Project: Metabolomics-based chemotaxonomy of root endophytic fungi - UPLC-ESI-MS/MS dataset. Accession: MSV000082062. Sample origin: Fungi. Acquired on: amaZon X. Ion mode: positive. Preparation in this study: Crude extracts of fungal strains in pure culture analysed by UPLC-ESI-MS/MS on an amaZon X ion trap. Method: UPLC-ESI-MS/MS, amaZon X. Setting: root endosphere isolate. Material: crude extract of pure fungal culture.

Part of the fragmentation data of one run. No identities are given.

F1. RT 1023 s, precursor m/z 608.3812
[268.9769, 13]
[354.3515, 27]
[355.0184, 70]
[461.3491, 9]
[463.2625, 16]
[473.0703, 8]
[535.2262, 9]
[538.6323, 7]
[549.2667, 13]
[551.2310, 21]
[561.2894, 12]
[563.3375, 12]
[577.2953, 7]
[589.3021, 12]
[590.4895, 16]
[591.3359, 9]
[606.3297, 100]
[606.7384, 12]

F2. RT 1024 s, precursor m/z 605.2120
[255.2621, 13]
[265.2591, 7]
[269.3328, 10]
[293.1169, 8]
[347.1476, 7]
[349.0599, 7]
[405.1957, 8]
[434.3253, 10]
[437.1884, 21]
[475.3398, 12]
[489.3103, 13]
[557.3460, 10]
[559.1783, 9]
[561.3425, 8]
[586.5984, 7]
[587.3635, 15]
[589.3661, 11]
[603.3181, 100]

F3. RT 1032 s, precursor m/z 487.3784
[305.1664, 60]
[315.1335, 13]
[328.1030, 9]
[341.0598, 8]
[345.1617, 11]
[349.2030, 9]
[360.0897, 12]
[388.2503, 9]
[425.3089, 8]
[429.2248, 35]
[430.4807, 9]
[441.1812, 22]
[443.2765, 13]
[468.1603, 10]
[469.2495, 19]
[470.2967, 8]
[471.2757, 36]
[485.2848, 100]

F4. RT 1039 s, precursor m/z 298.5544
[102.0847, 37]
[121.8979, 41]
[123.1338, 30]
[155.1779, 20]
[163.1771, 20]
[166.9326, 100]
[182.9686, 44]
[186.9989, 20]
[220.1781, 40]
[227.1471, 29]
[252.7550, 22]
[262.2093, 40]
[272.9586, 34]
[279.1060, 85]
[279.8659, 32]
[280.3163, 58]
[281.2093, 52]
[287.1467, 73]

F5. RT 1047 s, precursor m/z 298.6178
[146.1151, 48]
[147.1154, 64]
[151.0284, 47]
[185.9035, 60]
[186.1825, 100]
[198.9091, 54]
[212.1785, 59]
[263.0907, 72]
[271.3032, 57]
[279.0966, 53]
[280.0930, 77]
[280.2750, 50]
[281.7419, 63]
[282.2728, 47]
[283.8651, 60]
[285.9594, 78]

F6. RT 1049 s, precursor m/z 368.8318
[137.1083, 7]
[144.0528, 4]
[157.0436, 4]
[219.1841, 8]
[239.1941, 16]
[267.2022, 5]
[287.2299, 6]
[309.1565, 4]
[324.3669, 100]
[344.4209, 5]
[344.7816, 4]
[346.4207, 4]
[347.6842, 5]
[351.1917, 5]
[356.4344, 6]
[356.9970, 4]
[357.8579, 8]
[363.7875, 4]

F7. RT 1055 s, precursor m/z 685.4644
[268.9138, 8]
[324.9265, 4]
[355.0505, 18]
[356.0767, 8]
[357.0588, 5]
[358.8787, 9]
[428.4228, 4]
[429.0312, 100]
[430.0294, 42]
[430.7772, 7]
[431.0424, 23]
[432.0140, 5]
[445.1806, 3]
[639.2978, 3]
[666.2675, 4]
[666.6106, 7]
[671.4953, 3]
[683.3424, 11]

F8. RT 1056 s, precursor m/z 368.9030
[133.0835, 8]
[145.1086, 7]
[189.1208, 12]
[203.1417, 7]
[233.0700, 8]
[233.2340, 8]
[239.1848, 17]
[249.0065, 6]
[267.1711, 27]
[324.3079, 100]
[345.3594, 7]
[346.7309, 7]
[350.0418, 8]
[350.3044, 8]
[350.8544, 6]
[351.8098, 7]
[356.8970, 6]
[358.1501, 12]

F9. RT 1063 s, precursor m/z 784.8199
[505.2885, 9]
[521.6655, 10]
[539.7769, 9]
[599.4431, 100]
[600.5358, 27]
[667.1553, 15]
[738.4394, 10]
[772.8193, 12]
[773.8005, 11]
[774.2792, 12]
[775.4553, 9]
[776.6101, 15]
[776.8206, 12]
[777.3451, 20]
[777.8778, 24]
[778.3371, 13]
[779.4648, 21]
[781.4869, 10]

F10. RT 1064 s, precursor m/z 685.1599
[268.9641, 3]
[284.9883, 3]
[324.9406, 6]
[355.0552, 20]
[356.0424, 8]
[357.0962, 3]
[360.6531, 4]
[361.2172, 3]
[362.3053, 3]
[429.0386, 100]
[430.0146, 43]
[431.0266, 19]
[639.2158, 4]
[659.3802, 3]
[665.7766, 3]
[666.6187, 13]
[667.6268, 11]
[683.3983, 8]

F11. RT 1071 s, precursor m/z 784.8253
[502.2194, 8]
[504.2569, 11]
[505.3676, 11]
[520.3663, 9]
[525.7437, 10]
[532.8030, 9]
[599.4772, 100]
[600.4259, 49]
[600.5375, 9]
[603.4932, 7]
[667.6175, 20]
[687.2416, 9]
[721.4286, 9]
[760.4940, 8]
[761.3025, 9]
[767.7231, 8]
[773.6163, 9]
[779.4870, 12]

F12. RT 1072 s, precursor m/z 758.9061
[484.8716, 9]
[573.4783, 100]
[574.5343, 30]
[575.4980, 17]
[587.3374, 5]
[664.3143, 4]
[666.1783, 4]
[677.4770, 5]
[698.3969, 4]
[716.3159, 4]
[718.2943, 6]
[736.2628, 4]
[738.4964, 4]
[739.3036, 7]
[739.7745, 5]
[740.4745, 4]
[752.3042, 6]
[757.3416, 22]

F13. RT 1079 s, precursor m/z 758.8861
[502.4540, 6]
[573.4225, 100]
[574.4349, 35]
[575.4880, 31]
[596.4945, 5]
[619.3721, 4]
[659.4031, 6]
[664.9600, 7]
[678.2043, 6]
[684.1406, 4]
[686.3034, 5]
[711.3087, 4]
[711.8870, 4]
[715.7724, 5]
[739.4999, 12]
[740.9131, 4]
[745.1780, 8]
[756.2384, 8]

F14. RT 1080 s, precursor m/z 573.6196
[162.2097, 35]
[261.1840, 59]
[317.2407, 78]
[393.1423, 77]
[456.7484, 45]
[493.1058, 36]
[508.9943, 41]
[513.6671, 44]
[536.2250, 56]
[540.5669, 35]
[550.4843, 78]
[551.6063, 64]
[552.1541, 51]
[553.5413, 52]
[555.1329, 79]
[555.8679, 39]
[556.4580, 100]
[564.0424, 36]

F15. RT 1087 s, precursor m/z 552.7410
[361.8578, 100]
[362.9089, 9]
[455.1076, 17]
[471.6740, 9]
[490.5482, 9]
[490.8673, 11]
[491.7104, 14]
[492.5988, 11]
[493.3621, 11]
[494.0799, 15]
[494.5431, 8]
[495.0307, 13]
[498.5049, 8]
[506.8875, 7]
[521.1525, 7]
[523.1920, 16]
[523.4916, 9]
[524.1656, 14]

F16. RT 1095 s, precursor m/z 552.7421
[359.8772, 13]
[361.8979, 100]
[362.8931, 12]
[473.4286, 7]
[473.7041, 9]
[490.5269, 10]
[490.8661, 11]
[491.3701, 12]
[491.6623, 8]
[492.0694, 12]
[492.4270, 11]
[492.9841, 12]
[493.2600, 7]
[493.8086, 8]
[494.2914, 8]
[496.0465, 7]
[523.3081, 12]
[523.9182, 10]

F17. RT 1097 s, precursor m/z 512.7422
[484.7224, 91]
[485.3402, 100]
[485.8294, 91]
[486.2807, 62]
[486.6787, 84]
[487.3584, 69]
[490.6961, 55]
[491.3665, 68]
[492.3165, 88]
[492.9974, 76]
[493.2831, 49]
[493.6752, 51]
[493.9310, 67]
[494.4949, 60]
[498.0324, 59]
[505.3337, 56]
[505.7323, 53]
[510.7144, 74]

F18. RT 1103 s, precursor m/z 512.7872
[473.3948, 78]
[484.6758, 56]
[485.0757, 84]
[485.6818, 100]
[486.0840, 77]
[488.2274, 56]
[489.1649, 67]
[490.2462, 70]
[491.1311, 81]
[491.4546, 88]
[492.0269, 78]
[492.2418, 74]
[492.5069, 61]
[493.5663, 92]
[494.5274, 95]
[495.1611, 85]
[502.8275, 62]
[505.1436, 85]

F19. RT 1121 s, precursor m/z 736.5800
[552.7231, 99]
[553.6835, 96]
[568.2094, 66]
[637.4603, 53]
[638.4513, 62]
[644.9501, 52]
[662.0848, 57]
[663.2838, 75]
[677.3304, 51]
[688.9367, 58]
[689.7747, 97]
[706.9919, 48]
[708.4543, 58]
[712.4377, 49]
[713.5845, 51]
[714.9554, 100]
[717.5576, 52]
[718.6129, 56]

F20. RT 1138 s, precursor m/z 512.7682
[467.7193, 62]
[472.5591, 62]
[474.1258, 76]
[484.1511, 54]
[485.8156, 55]
[486.1343, 73]
[486.6996, 92]
[488.2649, 53]
[490.1542, 73]
[491.0292, 57]
[492.0240, 64]
[493.0258, 96]
[494.4484, 55]
[494.6760, 100]
[495.0236, 65]
[502.9784, 52]
[504.1811, 81]
[504.5952, 52]

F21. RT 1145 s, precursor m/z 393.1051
[135.0840, 16]
[159.0531, 21]
[211.1469, 21]
[239.0842, 15]
[251.0712, 35]
[252.9906, 19]
[268.1118, 100]
[269.1584, 38]
[270.0254, 16]
[270.7406, 13]
[294.9289, 15]
[309.1901, 15]
[310.2716, 14]
[335.2547, 21]
[336.2394, 37]
[348.9687, 16]
[371.7094, 18]
[376.8575, 20]

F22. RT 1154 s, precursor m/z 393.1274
[144.0531, 24]
[149.0466, 16]
[211.1536, 27]
[215.1781, 12]
[225.0525, 13]
[227.1470, 22]
[235.0937, 23]
[249.0850, 12]
[267.0941, 20]
[268.2173, 100]
[269.0588, 20]
[283.1696, 42]
[307.1158, 11]
[309.1896, 19]
[363.7118, 31]
[370.8435, 19]
[374.1782, 14]
[375.2959, 26]

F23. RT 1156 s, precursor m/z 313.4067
[107.0843, 51]
[109.0991, 46]
[111.1157, 56]
[123.0997, 72]
[125.1154, 75]
[137.1437, 31]
[151.1100, 14]
[158.0530, 23]
[181.1761, 26]
[239.0405, 9]
[240.0219, 46]
[251.9284, 34]
[257.2139, 78]
[272.7711, 14]
[286.8654, 12]
[295.0694, 100]
[296.2033, 60]
[299.2985, 11]

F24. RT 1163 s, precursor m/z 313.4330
[109.1245, 9]
[137.1778, 29]
[159.1782, 51]
[196.1468, 100]
[238.8334, 19]
[239.1173, 21]
[240.2094, 33]
[256.9909, 86]
[280.3346, 17]
[289.8332, 23]
[290.9580, 18]
[295.0672, 56]
[311.0822, 5]

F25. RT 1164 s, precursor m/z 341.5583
[123.0845, 49]
[234.0847, 34]
[242.9824, 100]
[253.9537, 18]
[285.2471, 52]
[292.8456, 59]
[294.7086, 32]
[297.8956, 14]
[299.8923, 9]
[307.0842, 53]
[312.1779, 14]
[318.8103, 61]
[320.8641, 15]
[322.3342, 31]
[324.0833, 16]
[325.3657, 64]
[331.1164, 49]
[339.8355, 20]
